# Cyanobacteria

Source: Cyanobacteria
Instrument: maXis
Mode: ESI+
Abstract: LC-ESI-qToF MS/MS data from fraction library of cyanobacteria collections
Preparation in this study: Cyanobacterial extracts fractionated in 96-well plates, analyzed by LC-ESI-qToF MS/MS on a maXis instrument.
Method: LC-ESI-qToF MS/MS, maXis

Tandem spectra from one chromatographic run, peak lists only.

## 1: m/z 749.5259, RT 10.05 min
> 168.167 = 69
> 226.947 = 102
> 236.148 = 147
> 301.141 = 91
> 391.278 = 142
> 393.190 = 74
> 413.264 = 500
> 414.276 = 94
> 475.373 = 69
> 514.375 = 89
> 521.200 = 66
> 659.475 = 104
> 661.497 = 66
> 709.378 = 206
> 710.389 = 94
> 732.570 = 145
> 733.578 = 68
> 733.615 = 98
> 734.592 = 107
> 739.122 = 64
> 745.595 = 90
> 746.143 = 104
> 746.482 = 90
> 746.857 = 78
> 747.526 = 66
> 747.829 = 66
> 747.890 = 64
> 749.516 = 999

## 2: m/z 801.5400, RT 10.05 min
> 66.033 = 54
> 184.070 = 331
> 216.930 = 49
> 220.978 = 51
> 277.190 = 52
> 371.270 = 62
> 413.262 = 287
> 414.273 = 179
> 429.239 = 58
> 465.232 = 54
> 474.393 = 51
> 631.562 = 111
> 632.556 = 56
> 730.663 = 74
> 732.542 = 50
> 733.545 = 999
> 734.544 = 620
> 735.553 = 163
> 736.198 = 61
> 736.537 = 53
> 756.528 = 61
> 765.950 = 55
> 775.512 = 53
> 786.618 = 56
> 798.949 = 55
> 799.478 = 101
> 799.607 = 56
> 801.542 = 75

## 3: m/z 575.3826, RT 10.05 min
> 166.088 = 97
> 168.993 = 85
> 183.094 = 95
> 216.941 = 85
> 226.953 = 97
> 238.111 = 95
> 254.130 = 91
> 307.215 = 97
> 314.244 = 123
> 339.324 = 169
> 361.237 = 82
> 390.004 = 118
> 476.341 = 82
> 504.366 = 84
> 510.345 = 87
> 530.298 = 85
> 539.752 = 84
> 544.352 = 97
> 554.688 = 87
> 564.386 = 97
> 564.884 = 91
> 572.413 = 152
> 573.338 = 114
> 573.399 = 93
> 573.419 = 215
> 573.438 = 125
> 573.523 = 85
> 575.375 = 999

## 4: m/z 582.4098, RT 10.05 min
> 131.074 = 57
> 133.084 = 61
> 141.091 = 59
> 163.058 = 58
> 226.948 = 108
> 249.158 = 66
> 268.142 = 58
> 285.693 = 69
> 306.905 = 55
> 309.080 = 69
> 401.655 = 58
> 438.244 = 66
> 442.877 = 66
> 446.894 = 72
> 447.912 = 70
> 451.379 = 59
> 497.681 = 67
> 504.248 = 67
> 506.241 = 61
> 517.359 = 54
> 524.959 = 59
> 531.329 = 67
> 563.383 = 69
> 578.617 = 66
> 579.653 = 75
> 580.426 = 57
> 580.588 = 105
> 582.402 = 999

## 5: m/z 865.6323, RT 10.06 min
> 146.989 = 386
> 166.083 = 386
> 184.076 = 386
> 268.970 = 529
> 388.850 = 437
> 391.276 = 563
> 438.252 = 504
> 446.699 = 537
> 451.295 = 554
> 487.263 = 428
> 489.256 = 386
> 495.295 = 512
> 500.330 = 420
> 525.246 = 999
> 527.236 = 546
> 540.885 = 403
> 596.103 = 395
> 600.332 = 378
> 620.374 = 428
> 680.884 = 386
> 733.549 = 453
> 752.086 = 395
> 768.358 = 386
> 775.169 = 462
> 793.564 = 445
> 814.781 = 411
> 833.546 = 403
> 862.677 = 596

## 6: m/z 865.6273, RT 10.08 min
> 146.119 = 47
> 147.114 = 46
> 158.967 = 51
> 188.104 = 47
> 226.950 = 103
> 342.198 = 55
> 394.208 = 58
> 435.212 = 55
> 498.897 = 46
> 501.363 = 49
> 539.150 = 68
> 563.373 = 50
> 567.238 = 48
> 620.914 = 49
> 689.807 = 48
> 707.315 = 46
> 708.464 = 57
> 723.944 = 49
> 767.342 = 65
> 772.074 = 48
> 802.518 = 53
> 804.165 = 59
> 838.413 = 57
> 862.921 = 91
> 863.079 = 52
> 863.239 = 60
> 864.079 = 67
> 865.618 = 999

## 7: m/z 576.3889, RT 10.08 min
> 184.889 = 76
> 210.117 = 74
> 226.951 = 99
> 296.275 = 84
> 340.330 = 72
> 351.257 = 82
> 361.323 = 71
> 405.224 = 77
> 431.926 = 89
> 458.113 = 85
> 499.358 = 76
> 504.817 = 76
> 510.313 = 72
> 510.353 = 148
> 535.270 = 77
> 536.266 = 90
> 539.076 = 80
> 540.842 = 94
> 564.384 = 84
> 570.865 = 77
> 572.425 = 84
> 573.358 = 74
> 573.421 = 102
> 573.894 = 74
> 574.369 = 72
> 574.408 = 146
> 574.879 = 94
> 576.381 = 999

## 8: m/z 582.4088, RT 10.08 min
> 158.965 = 657
> 185.872 = 645
> 199.089 = 531
> 226.952 = 632
> 227.945 = 594
> 272.194 = 506
> 294.934 = 582
> 303.155 = 544
> 351.249 = 897
> 370.002 = 518
> 385.259 = 544
> 417.199 = 670
> 461.274 = 518
> 495.392 = 506
> 495.862 = 695
> 517.345 = 746
> 536.261 = 683
> 546.363 = 506
> 548.351 = 569
> 553.367 = 531
> 562.037 = 594
> 569.254 = 518
> 571.901 = 544
> 579.265 = 518
> 579.398 = 594
> 580.257 = 999
> 580.418 = 582

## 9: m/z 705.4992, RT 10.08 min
> 158.966 = 90
> 160.971 = 44
> 177.113 = 37
> 187.152 = 37
> 223.095 = 37
> 226.950 = 98
> 230.868 = 44
> 321.171 = 52
> 345.300 = 37
> 362.933 = 45
> 430.917 = 50
> 435.286 = 42
> 510.817 = 48
> 566.894 = 53
> 662.427 = 53
> 686.190 = 39
> 686.771 = 44
> 692.773 = 40
> 701.452 = 51
> 701.467 = 63
> 701.794 = 67
> 702.054 = 40
> 702.113 = 68
> 702.478 = 83
> 702.776 = 44
> 703.492 = 98
> 703.995 = 40
> 705.491 = 999

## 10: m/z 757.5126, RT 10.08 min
> 99.042 = 54
> 178.118 = 48
> 184.070 = 49
> 226.950 = 114
> 265.253 = 45
> 309.274 = 55
> 313.268 = 61
> 367.182 = 45
> 391.279 = 151
> 392.283 = 60
> 407.277 = 50
> 414.262 = 45
> 509.262 = 50
> 522.592 = 59
> 614.721 = 55
> 673.448 = 54
> 689.512 = 999
> 689.609 = 50
> 690.519 = 408
> 690.592 = 67
> 691.518 = 133
> 711.486 = 50
> 725.004 = 44
> 731.141 = 50
> 731.480 = 49
> 737.137 = 44
> 753.574 = 49
> 757.504 = 96

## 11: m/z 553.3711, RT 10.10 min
> 127.982 = 63
> 131.085 = 68
> 226.949 = 57
> 249.132 = 54
> 268.852 = 54
> 281.897 = 58
> 292.230 = 62
> 339.325 = 72
> 372.904 = 57
> 382.156 = 57
> 399.925 = 66
> 426.250 = 66
> 485.780 = 59
> 488.841 = 76
> 519.324 = 57
> 528.987 = 77
> 543.371 = 64
> 545.384 = 59
> 550.317 = 108
> 550.512 = 63
> 550.561 = 70
> 550.621 = 126
> 551.359 = 86
> 551.388 = 64
> 551.444 = 71
> 551.497 = 66
> 551.827 = 82
> 553.367 = 999

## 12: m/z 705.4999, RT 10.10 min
> 158.962 = 187
> 226.949 = 405
> 239.091 = 98
> 309.272 = 152
> 337.107 = 86
> 356.226 = 98
> 362.921 = 109
> 425.265 = 109
> 430.912 = 202
> 432.919 = 157
> 435.290 = 96
> 436.279 = 84
> 440.257 = 89
> 453.316 = 93
> 471.263 = 87
> 491.277 = 86
> 517.164 = 86
> 650.091 = 87
> 657.759 = 87
> 672.874 = 95
> 672.933 = 93
> 687.438 = 87
> 687.770 = 89
> 701.470 = 100
> 701.970 = 84
> 702.120 = 152
> 702.495 = 93
> 705.493 = 999

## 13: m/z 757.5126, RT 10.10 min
> 119.056 = 111
> 184.073 = 113
> 226.946 = 113
> 259.172 = 111
> 391.317 = 129
> 417.248 = 113
> 428.735 = 120
> 513.780 = 124
> 543.411 = 108
> 606.343 = 120
> 633.170 = 120
> 660.451 = 136
> 689.517 = 999
> 690.518 = 461
> 691.515 = 235
> 692.521 = 108
> 701.816 = 113
> 713.923 = 149
> 715.471 = 108
> 726.006 = 120
> 731.162 = 127
> 731.798 = 154
> 734.480 = 138
> 753.491 = 133
> 754.486 = 170
> 754.586 = 183
> 754.790 = 160
> 755.482 = 120

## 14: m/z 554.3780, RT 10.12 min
> 133.084 = 466
> 213.011 = 398
> 226.951 = 436
> 276.155 = 456
> 281.907 = 378
> 295.230 = 388
> 296.230 = 407
> 327.124 = 475
> 331.157 = 533
> 336.775 = 572
> 336.939 = 388
> 353.056 = 398
> 362.230 = 456
> 380.773 = 524
> 385.372 = 436
> 443.289 = 456
> 482.745 = 436
> 488.828 = 407
> 518.328 = 456
> 525.159 = 524
> 550.639 = 718
> 551.356 = 999
> 551.630 = 524
> 552.314 = 417
> 552.388 = 436
> 552.498 = 495
> 552.624 = 466
> 552.667 = 436

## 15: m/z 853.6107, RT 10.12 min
> 146.986 = 65
> 167.089 = 58
> 226.952 = 81
> 262.251 = 78
> 283.982 = 64
> 301.210 = 103
> 303.123 = 59
> 311.948 = 61
> 313.168 = 71
> 395.386 = 64
> 454.236 = 59
> 488.872 = 61
> 566.894 = 77
> 575.323 = 60
> 583.066 = 81
> 583.255 = 107
> 584.253 = 105
> 596.216 = 83
> 635.727 = 75
> 696.312 = 67
> 781.823 = 60
> 784.515 = 60
> 833.045 = 58
> 850.613 = 59
> 851.059 = 109
> 851.454 = 488
> 851.641 = 86
> 853.600 = 999

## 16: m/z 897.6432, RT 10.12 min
> 135.005 = 281
> 200.041 = 310
> 226.952 = 608
> 228.158 = 350
> 320.871 = 276
> 336.403 = 253
> 342.017 = 258
> 408.844 = 304
> 430.921 = 258
> 439.911 = 258
> 442.887 = 253
> 500.309 = 999
> 501.333 = 270
> 512.315 = 276
> 526.368 = 276
> 549.507 = 258
> 633.231 = 264
> 675.271 = 293
> 681.953 = 281
> 688.803 = 258
> 725.512 = 264
> 794.552 = 540
> 795.549 = 367
> 809.454 = 281
> 853.133 = 287
> 879.063 = 379
> 881.543 = 327
> 893.904 = 316

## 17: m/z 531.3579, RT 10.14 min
> 197.228 = 477
> 204.897 = 422
> 210.114 = 431
> 226.949 = 999
> 236.911 = 422
> 240.185 = 385
> 263.176 = 394
> 304.201 = 440
> 317.987 = 385
> 339.326 = 752
> 380.885 = 367
> 381.760 = 376
> 395.216 = 431
> 403.275 = 431
> 445.357 = 376
> 453.778 = 412
> 500.289 = 458
> 514.330 = 385
> 520.863 = 367
> 521.353 = 449
> 521.885 = 504
> 528.099 = 385
> 528.310 = 440
> 528.349 = 376
> 528.442 = 431
> 528.653 = 458
> 528.817 = 596
> 529.405 = 880

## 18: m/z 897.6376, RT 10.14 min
> 158.961 = 48
> 226.951 = 136
> 242.925 = 58
> 243.943 = 59
> 286.897 = 54
> 320.254 = 51
> 407.232 = 53
> 501.316 = 67
> 525.341 = 49
> 529.298 = 55
> 537.404 = 59
> 561.277 = 68
> 574.826 = 48
> 580.388 = 55
> 608.888 = 51
> 610.879 = 55
> 642.543 = 52
> 676.052 = 52
> 692.833 = 53
> 765.403 = 52
> 780.433 = 60
> 796.533 = 78
> 809.069 = 51
> 894.083 = 56
> 894.532 = 61
> 895.582 = 54
> 895.622 = 67
> 897.626 = 999

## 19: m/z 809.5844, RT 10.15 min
> 75.082 = 452
> 158.957 = 452
> 184.070 = 971
> 223.205 = 846
> 226.953 = 999
> 268.849 = 577
> 304.095 = 500
> 306.678 = 471
> 314.261 = 471
> 334.204 = 538
> 385.810 = 547
> 475.415 = 595
> 486.855 = 500
> 563.461 = 999
> 582.490 = 528
> 583.282 = 490
> 670.455 = 509
> 702.775 = 500
> 745.463 = 461
> 761.159 = 490
> 764.566 = 490
> 782.948 = 480
> 789.845 = 528
> 792.475 = 471
> 806.943 = 461
> 807.020 = 500
> 807.514 = 798
> 807.624 = 577

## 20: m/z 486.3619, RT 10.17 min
> 105.891 = 51
> 133.015 = 61
> 146.150 = 48
> 166.088 = 50
> 172.132 = 55
> 177.110 = 49
> 188.106 = 71
> 201.118 = 45
> 202.121 = 47
> 207.059 = 48
> 244.105 = 46
> 247.033 = 42
> 290.149 = 58
> 347.174 = 53
> 351.197 = 53
> 352.316 = 46
> 352.795 = 43
> 374.227 = 70
> 375.233 = 46
> 399.750 = 41
> 425.503 = 50
> 441.306 = 59
> 444.946 = 41
> 463.811 = 43
> 467.293 = 45
> 483.252 = 48
> 483.350 = 73
> 486.356 = 999

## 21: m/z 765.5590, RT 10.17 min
> 157.091 = 504
> 185.889 = 654
> 195.008 = 477
> 219.177 = 433
> 220.924 = 495
> 221.916 = 468
> 226.952 = 999
> 236.148 = 707
> 279.816 = 548
> 309.304 = 442
> 362.932 = 424
> 400.251 = 574
> 413.294 = 468
> 424.371 = 415
> 427.282 = 574
> 474.377 = 513
> 497.300 = 583
> 528.391 = 495
> 563.032 = 460
> 623.350 = 424
> 653.642 = 495
> 745.474 = 442
> 745.834 = 495
> 751.582 = 513
> 761.516 = 645
> 763.429 = 565
> 763.535 = 592
> 763.586 = 610

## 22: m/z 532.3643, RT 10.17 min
> 158.964 = 300
> 226.949 = 999
> 232.124 = 360
> 241.024 = 278
> 264.121 = 383
> 265.168 = 383
> 304.965 = 368
> 308.898 = 466
> 318.793 = 323
> 333.204 = 450
> 334.209 = 330
> 384.740 = 353
> 389.716 = 458
> 405.293 = 330
> 436.038 = 316
> 466.984 = 300
> 473.356 = 278
> 475.454 = 300
> 489.132 = 308
> 496.314 = 293
> 497.835 = 308
> 521.869 = 308
> 522.381 = 376
> 525.291 = 300
> 529.330 = 338
> 529.395 = 623
> 530.482 = 323

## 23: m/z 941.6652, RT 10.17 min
> 170.104 = 91
> 188.125 = 71
> 226.953 = 168
> 292.969 = 90
> 326.304 = 73
> 365.111 = 90
> 399.861 = 78
> 485.350 = 73
> 486.356 = 80
> 490.924 = 81
> 492.769 = 85
> 509.342 = 80
> 559.393 = 76
> 634.890 = 71
> 679.440 = 75
> 692.778 = 81
> 734.550 = 91
> 736.407 = 86
> 837.467 = 81
> 838.556 = 71
> 850.746 = 71
> 862.166 = 78
> 904.980 = 86
> 910.616 = 76
> 926.295 = 86
> 937.685 = 88
> 938.593 = 115
> 941.653 = 999

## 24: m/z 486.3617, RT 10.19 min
> 133.061 = 45
> 134.096 = 65
> 172.117 = 43
> 200.951 = 56
> 242.113 = 60
> 262.112 = 60
> 278.284 = 45
> 289.065 = 51
> 322.995 = 45
> 336.929 = 44
> 361.190 = 47
> 373.297 = 50
> 374.235 = 153
> 385.365 = 58
> 422.283 = 56
> 431.781 = 50
> 465.519 = 43
> 482.264 = 51
> 483.348 = 46
> 484.062 = 31
> 484.325 = 44
> 484.433 = 50
> 486.355 = 999

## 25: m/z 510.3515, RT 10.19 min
> 142.940 = 54
> 167.100 = 72
> 226.953 = 100
> 256.302 = 96
> 276.280 = 64
> 293.201 = 68
> 306.899 = 79
> 308.901 = 58
> 388.935 = 58
> 391.892 = 62
> 395.164 = 63
> 398.268 = 55
> 439.293 = 65
> 442.877 = 105
> 444.298 = 72
> 446.896 = 67
> 463.332 = 55
> 477.031 = 85
> 499.863 = 62
> 500.868 = 56
> 506.853 = 69
> 507.324 = 68
> 507.398 = 100
> 507.808 = 69
> 507.880 = 68
> 508.410 = 117
> 508.579 = 999
> 508.813 = 77

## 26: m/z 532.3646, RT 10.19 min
> 226.948 = 999
> 227.053 = 379
> 253.220 = 302
> 260.162 = 325
> 265.188 = 318
> 283.178 = 325
> 294.937 = 287
> 296.991 = 287
> 302.199 = 503
> 310.319 = 287
> 329.251 = 372
> 395.232 = 356
> 444.312 = 287
> 459.323 = 465
> 489.260 = 287
> 502.263 = 302
> 512.396 = 488
> 521.866 = 287
> 529.366 = 465
> 529.816 = 550
> 529.895 = 372
> 530.385 = 728
> 530.659 = 395

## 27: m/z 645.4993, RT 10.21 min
> 229.136 = 50
> 230.158 = 59
> 231.174 = 52
> 235.132 = 50
> 311.297 = 56
> 408.289 = 59
> 498.311 = 56
> 511.289 = 56
> 566.816 = 52
> 572.234 = 61
> 574.846 = 85
> 598.397 = 50
> 601.112 = 61
> 609.385 = 50
> 611.430 = 55
> 621.400 = 57
> 626.395 = 87
> 633.181 = 50
> 637.389 = 62
> 642.160 = 57
> 642.425 = 104
> 642.507 = 80
> 642.753 = 71
> 643.077 = 131
> 643.248 = 52
> 643.431 = 176
> 643.932 = 74
> 645.490 = 999

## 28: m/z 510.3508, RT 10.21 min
> 123.118 = 86
> 144.039 = 59
> 177.115 = 60
> 184.886 = 63
> 226.956 = 71
> 346.181 = 50
> 359.200 = 58
> 360.328 = 62
> 373.155 = 54
> 373.720 = 82
> 374.882 = 63
> 377.306 = 52
> 405.301 = 146
> 416.708 = 51
> 439.143 = 54
> 463.251 = 51
> 465.334 = 50
> 477.748 = 50
> 481.273 = 56
> 499.133 = 55
> 499.342 = 58
> 501.323 = 55
> 503.303 = 50
> 507.401 = 160
> 508.328 = 56
> 508.406 = 97
> 508.579 = 999
> 510.345 = 587

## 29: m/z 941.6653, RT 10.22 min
> 104.107 = 87
> 158.965 = 131
> 226.950 = 159
> 232.907 = 80
> 241.083 = 80
> 294.940 = 85
> 312.958 = 92
> 317.168 = 94
> 339.320 = 91
> 362.920 = 229
> 407.446 = 89
> 458.372 = 91
> 611.991 = 81
> 634.893 = 80
> 656.765 = 89
> 705.485 = 91
> 726.408 = 92
> 740.858 = 91
> 865.044 = 81
> 870.601 = 144
> 876.995 = 92
> 908.498 = 107
> 908.600 = 80
> 909.101 = 87
> 913.080 = 100
> 933.766 = 91
> 939.080 = 135
> 941.653 = 999

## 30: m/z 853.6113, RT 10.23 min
> 171.059 = 36
> 226.952 = 54
> 270.977 = 32
> 275.206 = 28
> 306.898 = 29
> 323.042 = 28
> 362.926 = 45
> 430.912 = 44
> 509.226 = 33
> 547.406 = 30
> 583.242 = 57
> 584.264 = 51
> 585.246 = 38
> 650.853 = 29
> 681.452 = 30
> 694.650 = 30
> 760.820 = 29
> 789.506 = 40
> 807.040 = 35
> 833.481 = 31
> 833.540 = 42
> 849.604 = 79
> 850.349 = 31
> 850.543 = 35
> 851.463 = 119
> 851.542 = 32
> 851.590 = 37
> 853.600 = 999

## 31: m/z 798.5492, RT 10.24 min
> 175.103 = 64
> 184.076 = 267
> 226.957 = 102
> 265.155 = 68
> 288.940 = 80
> 309.277 = 83
> 320.262 = 68
> 326.898 = 65
> 364.218 = 79
> 525.278 = 77
> 592.811 = 65
> 629.477 = 72
> 660.805 = 91
> 709.762 = 69
> 733.556 = 118
> 752.445 = 77
> 752.975 = 68
> 755.308 = 70
> 767.470 = 83
> 794.604 = 103
> 794.949 = 79
> 795.542 = 127
> 796.050 = 176
> 796.245 = 80
> 796.551 = 200
> 796.700 = 66
> 796.942 = 77
> 798.538 = 999

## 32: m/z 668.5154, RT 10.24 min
> 111.043 = 536
> 158.965 = 462
> 185.035 = 527
> 226.950 = 999
> 268.735 = 425
> 280.950 = 435
> 281.878 = 444
> 311.290 = 545
> 343.229 = 435
> 394.880 = 435
> 417.248 = 425
> 461.321 = 444
> 508.786 = 444
> 512.032 = 481
> 563.378 = 490
> 579.280 = 555
> 598.778 = 444
> 623.500 = 472
> 630.875 = 472
> 636.054 = 453
> 643.097 = 472
> 643.755 = 509
> 653.399 = 509
> 664.749 = 592
> 665.085 = 509
> 665.455 = 601
> 665.950 = 518
> 666.377 = 425

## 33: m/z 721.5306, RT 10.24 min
> 153.129 = 40
> 174.028 = 44
> 200.953 = 40
> 236.150 = 64
> 242.928 = 47
> 284.298 = 44
> 309.308 = 45
> 377.201 = 80
> 378.227 = 44
> 428.307 = 40
> 430.914 = 80
> 456.379 = 117
> 474.381 = 184
> 475.383 = 108
> 486.344 = 109
> 487.346 = 50
> 506.298 = 45
> 672.428 = 40
> 701.447 = 89
> 702.114 = 41
> 703.695 = 40
> 708.580 = 51
> 716.804 = 40
> 717.635 = 68
> 718.814 = 108
> 719.505 = 93
> 719.827 = 80
> 721.520 = 999

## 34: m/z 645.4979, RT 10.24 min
> 146.902 = 71
> 158.978 = 80
> 226.213 = 80
> 226.959 = 80
> 228.955 = 72
> 356.719 = 100
> 379.218 = 68
> 427.291 = 80
> 430.922 = 68
> 463.311 = 69
> 465.360 = 71
> 479.289 = 68
> 533.335 = 81
> 577.870 = 78
> 596.841 = 98
> 606.692 = 69
> 621.053 = 75
> 631.135 = 81
> 634.740 = 74
> 635.427 = 83
> 642.418 = 69
> 642.497 = 89
> 643.086 = 142
> 643.418 = 87
> 643.481 = 86
> 643.743 = 91
> 643.941 = 119
> 645.491 = 999

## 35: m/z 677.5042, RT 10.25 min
> 119.093 = 62
> 149.134 = 53
> 173.155 = 57
> 218.077 = 57
> 253.876 = 55
> 320.861 = 83
> 338.344 = 53
> 339.348 = 52
> 347.248 = 51
> 387.168 = 51
> 403.267 = 58
> 404.927 = 56
> 430.922 = 67
> 590.504 = 58
> 629.427 = 51
> 657.417 = 122
> 657.753 = 53
> 658.664 = 52
> 661.496 = 70
> 673.496 = 85
> 673.608 = 63
> 673.923 = 57
> 674.453 = 108
> 674.616 = 61
> 675.394 = 53
> 675.445 = 128
> 675.479 = 113
> 677.495 = 999

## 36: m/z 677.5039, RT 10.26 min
> 199.089 = 294
> 209.166 = 289
> 227.951 = 261
> 231.198 = 261
> 232.140 = 322
> 265.139 = 255
> 369.688 = 339
> 375.222 = 272
> 429.189 = 272
> 472.795 = 266
> 477.110 = 289
> 498.911 = 494
> 542.024 = 289
> 559.229 = 294
> 594.336 = 250
> 595.452 = 333
> 620.305 = 266
> 642.433 = 316
> 644.402 = 266
> 657.412 = 316
> 663.458 = 261
> 668.619 = 283
> 673.454 = 305
> 673.595 = 411
> 674.490 = 605
> 674.612 = 350
> 675.166 = 366
> 675.448 = 999

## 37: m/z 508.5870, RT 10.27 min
> 111.120 = 99
> 124.084 = 106
> 126.976 = 83
> 133.089 = 85
> 226.952 = 170
> 240.274 = 81
> 256.301 = 87
> 270.316 = 75
> 284.308 = 79
> 293.201 = 79
> 306.893 = 83
> 315.233 = 114
> 371.160 = 126
> 373.209 = 165
> 374.883 = 79
> 399.807 = 79
> 405.288 = 160
> 409.811 = 77
> 423.343 = 83
> 443.382 = 81
> 465.399 = 83
> 481.868 = 102
> 491.438 = 160
> 492.432 = 128
> 499.345 = 97
> 503.660 = 100
> 505.811 = 100
> 508.584 = 999

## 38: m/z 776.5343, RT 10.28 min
> 158.962 = 90
> 254.152 = 55
> 302.206 = 57
> 309.281 = 116
> 417.318 = 63
> 430.909 = 53
> 468.388 = 64
> 522.589 = 66
> 535.277 = 53
> 598.369 = 60
> 629.442 = 54
> 685.489 = 65
> 687.513 = 87
> 692.785 = 53
> 724.764 = 55
> 725.482 = 58
> 729.932 = 83
> 757.531 = 65
> 772.549 = 117
> 772.616 = 53
> 772.850 = 55
> 773.452 = 80
> 773.566 = 70
> 774.564 = 167
> 774.812 = 92
> 774.872 = 152
> 775.006 = 56
> 776.524 = 999

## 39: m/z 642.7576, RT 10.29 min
> 226.954 = 916
> 239.153 = 500
> 243.170 = 475
> 283.263 = 375
> 303.235 = 400
> 362.921 = 416
> 363.199 = 391
> 393.206 = 383
> 395.244 = 566
> 417.972 = 375
> 518.288 = 449
> 563.378 = 441
> 570.875 = 375
> 576.876 = 375
> 582.870 = 400
> 586.359 = 391
> 589.446 = 375
> 606.721 = 425
> 611.442 = 533
> 611.934 = 383
> 612.878 = 466
> 620.706 = 391
> 624.679 = 425
> 640.404 = 583
> 640.443 = 999
> 640.531 = 624
> 640.846 = 416
> 640.958 = 924

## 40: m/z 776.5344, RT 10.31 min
> 158.960 = 359
> 167.105 = 298
> 201.068 = 314
> 226.953 = 410
> 276.164 = 286
> 309.273 = 640
> 336.933 = 269
> 378.908 = 337
> 413.273 = 404
> 468.392 = 365
> 520.356 = 303
> 522.603 = 269
> 598.720 = 309
> 615.408 = 292
> 658.092 = 325
> 688.517 = 309
> 689.511 = 354
> 701.770 = 275
> 732.117 = 292
> 750.161 = 286
> 758.588 = 320
> 759.612 = 629
> 772.694 = 314
> 773.441 = 292
> 773.570 = 269
> 774.044 = 382
> 774.536 = 488
> 774.578 = 999

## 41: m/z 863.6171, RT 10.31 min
> 133.082 = 48
> 163.152 = 48
> 177.105 = 49
> 185.892 = 55
> 211.096 = 61
> 219.136 = 65
> 226.950 = 168
> 265.165 = 50
> 371.151 = 50
> 371.224 = 52
> 426.379 = 50
> 429.218 = 49
> 490.384 = 56
> 518.129 = 50
> 550.306 = 50
> 688.570 = 50
> 702.872 = 51
> 708.825 = 50
> 770.009 = 48
> 774.582 = 49
> 777.020 = 55
> 819.502 = 50
> 859.524 = 75
> 860.532 = 74
> 860.720 = 83
> 860.768 = 53
> 861.655 = 70
> 863.606 = 999

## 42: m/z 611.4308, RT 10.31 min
> 166.093 = 69
> 177.126 = 82
> 188.104 = 64
> 200.946 = 64
> 275.180 = 96
> 309.282 = 119
> 345.175 = 71
> 351.201 = 107
> 351.746 = 71
> 370.370 = 71
> 405.921 = 71
> 459.392 = 65
> 535.074 = 86
> 576.102 = 83
> 577.900 = 76
> 580.792 = 73
> 587.130 = 69
> 591.385 = 119
> 595.865 = 83
> 600.927 = 65
> 604.362 = 65
> 607.928 = 69
> 608.419 = 98
> 609.067 = 65
> 609.121 = 80
> 609.383 = 78
> 609.625 = 118
> 611.423 = 999

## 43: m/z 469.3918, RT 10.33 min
> 144.080 = 17
> 177.049 = 12
> 262.309 = 13
> 263.235 = 13
> 267.969 = 15
> 268.902 = 17
> 308.273 = 15
> 317.204 = 12
> 324.167 = 13
> 330.908 = 16
> 335.106 = 12
> 376.658 = 17
> 425.098 = 14
> 427.292 = 13
> 442.290 = 13
> 452.323 = 14
> 454.793 = 15
> 455.039 = 13
> 459.823 = 22
> 460.801 = 15
> 461.694 = 17
> 466.316 = 159
> 466.532 = 60
> 466.822 = 84
> 467.336 = 76
> 467.536 = 51
> 467.821 = 17
> 469.385 = 999

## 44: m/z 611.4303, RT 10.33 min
> 116.053 = 46
> 173.158 = 42
> 217.199 = 43
> 297.095 = 44
> 332.158 = 39
> 333.200 = 41
> 336.933 = 50
> 368.366 = 49
> 373.721 = 41
> 385.233 = 42
> 426.194 = 50
> 427.797 = 38
> 441.817 = 38
> 442.876 = 41
> 453.314 = 39
> 461.305 = 46
> 505.328 = 39
> 565.354 = 61
> 573.016 = 42
> 577.895 = 39
> 585.044 = 40
> 591.308 = 71
> 592.039 = 43
> 607.354 = 53
> 609.069 = 55
> 609.305 = 43
> 609.438 = 89
> 611.424 = 999

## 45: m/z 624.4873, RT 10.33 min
> 109.101 = 66
> 133.084 = 80
> 142.940 = 76
> 144.075 = 79
> 173.145 = 70
> 195.103 = 125
> 226.950 = 130
> 260.122 = 66
> 309.276 = 123
> 327.219 = 69
> 365.252 = 72
> 499.823 = 89
> 522.603 = 126
> 523.620 = 112
> 527.246 = 67
> 554.365 = 66
> 558.966 = 70
> 560.322 = 70
> 560.859 = 90
> 569.359 = 76
> 582.909 = 67
> 604.504 = 67
> 621.392 = 69
> 621.471 = 99
> 622.066 = 67
> 622.480 = 86
> 622.950 = 67
> 624.479 = 999

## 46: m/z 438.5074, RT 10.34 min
> 158.970 = 62
> 184.173 = 65
> 214.248 = 57
> 219.098 = 59
> 256.298 = 55
> 271.076 = 87
> 312.684 = 51
> 346.793 = 52
> 361.319 = 53
> 371.161 = 49
> 372.168 = 51
> 438.501 = 999

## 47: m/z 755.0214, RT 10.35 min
> 226.952 = 68
> 274.191 = 71
> 324.862 = 75
> 457.360 = 68
> 474.382 = 77
> 478.370 = 64
> 528.298 = 74
> 555.327 = 64
> 593.391 = 66
> 710.426 = 64
> 711.380 = 88
> 712.378 = 88
> 713.383 = 75
> 729.374 = 66
> 734.589 = 836
> 735.594 = 352
> 736.166 = 101
> 736.584 = 94
> 739.447 = 64
> 751.578 = 87
> 752.031 = 96
> 752.270 = 73
> 752.520 = 73
> 752.601 = 338
> 753.028 = 88
> 753.091 = 103
> 753.131 = 73
> 755.011 = 999

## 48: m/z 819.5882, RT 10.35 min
> 139.110 = 50
> 177.049 = 43
> 218.918 = 44
> 226.949 = 78
> 243.885 = 47
> 259.125 = 49
> 309.287 = 63
> 317.222 = 44
> 357.156 = 42
> 362.955 = 50
> 393.261 = 42
> 396.932 = 72
> 423.229 = 47
> 456.828 = 43
> 613.401 = 46
> 638.406 = 45
> 664.910 = 49
> 701.454 = 48
> 702.424 = 45
> 731.164 = 54
> 774.820 = 45
> 775.120 = 51
> 785.547 = 67
> 815.563 = 93
> 816.609 = 89
> 817.024 = 50
> 817.503 = 65
> 819.578 = 999

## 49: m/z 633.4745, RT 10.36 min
> 133.068 = 70
> 177.055 = 75
> 182.105 = 72
> 188.107 = 106
> 205.137 = 73
> 226.950 = 223
> 351.336 = 78
> 362.929 = 189
> 363.930 = 72
> 364.945 = 72
> 430.913 = 196
> 431.915 = 87
> 498.906 = 118
> 547.365 = 67
> 551.259 = 72
> 567.903 = 90
> 569.706 = 87
> 598.891 = 99
> 603.350 = 82
> 613.052 = 73
> 613.500 = 70
> 613.998 = 76
> 619.637 = 78
> 631.136 = 75
> 631.400 = 90
> 631.441 = 148
> 631.749 = 82
> 633.470 = 999

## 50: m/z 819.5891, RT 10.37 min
> 226.952 = 94
> 233.187 = 48
> 298.022 = 53
> 362.919 = 68
> 430.920 = 57
> 473.319 = 56
> 549.243 = 48
> 587.951 = 140
> 664.746 = 48
> 676.391 = 52
> 678.763 = 49
> 681.992 = 48
> 726.664 = 49
> 731.482 = 78
> 739.945 = 48
> 760.481 = 47
> 785.559 = 47
> 786.058 = 74
> 797.365 = 50
> 815.564 = 51
> 815.635 = 56
> 816.078 = 48
> 816.468 = 66
> 816.633 = 72
> 817.472 = 60
> 817.629 = 73
> 817.662 = 62
> 819.580 = 999

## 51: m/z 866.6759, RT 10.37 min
> 75.879 = 45
> 141.924 = 46
> 158.962 = 58
> 200.079 = 41
> 226.956 = 73
> 230.116 = 47
> 270.993 = 55
> 320.866 = 44
> 329.206 = 42
> 362.920 = 44
> 388.845 = 58
> 593.276 = 73
> 594.287 = 48
> 600.992 = 53
> 670.473 = 53
> 733.523 = 46
> 739.404 = 42
> 775.508 = 50
> 796.197 = 53
> 825.564 = 53
> 842.563 = 45
> 848.864 = 53
> 851.446 = 42
> 863.116 = 43
> 863.606 = 63
> 864.573 = 158
> 865.083 = 278
> 866.669 = 999
